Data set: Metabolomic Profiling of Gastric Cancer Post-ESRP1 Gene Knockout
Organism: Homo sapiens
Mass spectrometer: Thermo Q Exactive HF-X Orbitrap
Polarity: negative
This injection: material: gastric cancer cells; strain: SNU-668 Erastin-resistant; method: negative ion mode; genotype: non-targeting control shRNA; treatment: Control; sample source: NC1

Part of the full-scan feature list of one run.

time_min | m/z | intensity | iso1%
6.88 | 132.8991 | 2.5e6 | -
6.88 | 115.9241 | 5.2e5 | -
6.88 | 169.8332 | 7.8e5 | -
6.88 | 134.9267 | 3.2e5 | -
6.88 | 195.8207 | 3.1e5 | -
6.88 | 469.6942 | 2.8e5 | -
6.89 | 158.9666 | 5.7e5 | -
6.89 | 163.8460 | 3.2e5 | -
6.89 | 280.8263 | 2.9e5 | -
6.90 | 197.7966 | 3.1e5 | -
6.91 | 158.9387 | 1.1e6 | -
6.92 | 180.8410 | 3.0e5 | -
6.92 | 439.7631 | 2.9e5 | -
6.92 | 117.9180 | 2.4e6 | -
6.92 | 159.0125 | 1.1e6 | -
6.92 | 115.9433 | 1.1e6 | -
6.92 | 195.8627 | 5.6e5 | -
6.92 | 261.8667 | 3.0e5 | -
6.93 | 720.4967 | 5.8e5 | 65
6.93 | 734.5331 | 4.5e5 | -
6.93 | 171.8307 | 3.3e5 | -
6.94 | 197.8176 | 5.2e5 | -
6.95 | 115.9146 | 4.4e5 | -
6.95 | 158.9684 | 3.7e5 | -
6.95 | 161.8490 | 2.8e5 | -
6.96 | 181.8886 | 3.0e5 | -
6.96 | 195.7996 | 2.8e5 | -
6.96 | 398.6942 | 2.9e5 | -
6.97 | 764.5222 | 4.2e5 | -
6.97 | 401.6995 | 3.3e5 | -
6.98 | 100.9248 | 1.3e6 | -
6.98 | 746.5118 | 1.0e6 | 46
6.98 | 158.9667 | 6.1e5 | -
6.98 | 248.9214 | 5.7e5 | -
6.99 | 98.9380 | 1.0e6 | -
6.99 | 118.9232 | 8.1e5 | -
6.99 | 218.9307 | 4.6e5 | -
6.99 | 478.2926 | 3.8e5 | -
6.99 | 405.8186 | 3.1e5 | -
7.00 | 133.9226 | 1.9e6 | -
